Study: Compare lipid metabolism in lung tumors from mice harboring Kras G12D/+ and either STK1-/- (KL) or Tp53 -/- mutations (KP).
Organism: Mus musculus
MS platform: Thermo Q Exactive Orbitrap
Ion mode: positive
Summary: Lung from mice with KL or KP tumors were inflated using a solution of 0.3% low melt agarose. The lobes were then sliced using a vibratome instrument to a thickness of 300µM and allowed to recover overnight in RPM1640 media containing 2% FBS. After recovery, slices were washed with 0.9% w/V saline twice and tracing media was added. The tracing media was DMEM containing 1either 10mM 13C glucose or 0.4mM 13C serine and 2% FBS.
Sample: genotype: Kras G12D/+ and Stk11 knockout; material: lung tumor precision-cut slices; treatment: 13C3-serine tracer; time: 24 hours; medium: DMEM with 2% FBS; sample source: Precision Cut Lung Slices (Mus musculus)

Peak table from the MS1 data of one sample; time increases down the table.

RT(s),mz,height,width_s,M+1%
612,945.773,6.3e5,41,-
612,851.700,6.3e5,44,-
612,824.527,6.0e5,5,43
613,822.564,2.2e6,9,-
613,848.527,8.1e5,5,45
613,920.770,4.4e6,49,66
613,1169.715,1.2e6,5,74
613,886.760,8.6e5,10,64
613,752.507,7.6e5,5,-
613,936.775,6.1e5,10,-
614,545.456,1.8e6,5,38
614,551.467,1.2e6,5,33
614,816.575,1.1e6,12,52
614,944.769,1.0e6,12,-
614,734.496,7.6e5,4,-
614,1175.702,6.3e5,4,68
614,889.498,4.8e6,5,58
614,722.532,3.8e6,5,39
614,1153.720,1.9e6,5,68
614,737.640,6.9e5,7,53
615,814.559,1.8e6,10,52
615,649.660,1.8e6,3,44
615,1156.738,8.0e5,5,72
615,632.464,1.3e6,5,43
615,674.477,6.1e5,8,-
615,507.476,5.9e5,7,36
616,820.548,3.4e6,6,53
616,564.401,9.9e5,5,42
616,780.552,6.8e5,6,-
618,841.642,9.4e5,6,65
618,784.513,6.4e5,5,-
618,893.324,6.1e5,6,48
619,736.512,3.3e6,8,47
619,760.512,7.1e5,5,-
620,719.485,2.3e6,7,39
620,817.559,8.3e5,4,30
620,800.531,8.2e5,5,-
620,741.467,8.0e5,9,41
620,831.495,6.4e6,5,60
620,796.548,5.4e6,6,44
620,751.490,6.2e5,6,41
621,536.467,2.7e6,6,39
621,850.542,1.2e6,14,41
621,898.543,6.9e5,8,71
622,843.517,5.2e6,6,59
622,807.495,3.2e6,6,59
622,865.498,2.3e6,6,-
622,824.580,6.9e5,14,-
623,590.479,1.2e6,5,34
623,750.564,6.2e6,5,46
623,783.495,5.5e6,5,49
623,841.499,3.3e6,6,56
623,752.507,1.6e6,6,-
623,590.195,1.3e6,5,18
623,756.517,1.3e6,7,43
623,866.502,1.2e6,6,-
623,1141.046,6.7e5,10,92
624,992.739,9.9e5,8,61
625,547.519,1.8e6,5,39
625,535.472,7.0e5,11,-
626,735.495,2.0e6,6,32
626,810.528,2.1e6,6,44
627,540.503,6.5e6,5,35
627,729.543,1.7e6,5,41
627,734.499,6.2e5,5,-
628,857.517,5.6e6,5,47
628,673.527,3.6e6,6,39
628,767.483,2.8e6,6,43
628,900.712,1.2e6,19,-
628,685.479,8.3e5,5,41
628,842.590,7.4e5,9,58
628,721.501,7.3e5,6,47
628,974.729,5.8e5,12,47
628,621.487,2.2e6,8,44
628,725.512,1.6e6,9,34
628,879.499,1.2e6,5,53
628,599.493,1.2e6,4,19
628,948.559,1.0e6,5,60
629,851.521,3.7e6,6,54
629,869.533,1.8e6,6,58
629,833.515,1.5e6,8,49
629,891.514,9.8e5,5,61
629,886.760,9.1e5,10,-
629,886.559,5.0e6,6,53
629,692.522,8.5e5,5,37
629,973.725,8.3e5,12,-
629,865.667,6.8e5,18,55
630,924.559,3.2e6,5,53
630,1225.741,1.2e6,7,70
630,898.543,1.1e6,5,60
631,907.532,1.6e6,5,56
631,881.517,1.1e6,7,56
631,780.515,8.6e5,8,-
631,862.761,6.2e5,9,-
631,862.559,2.1e6,12,59
631,695.502,1.0e6,4,51
632,594.449,9.6e5,6,37
632,876.559,4.1e6,6,45
632,859.533,2.6e6,5,-
632,776.580,2.3e6,13,53
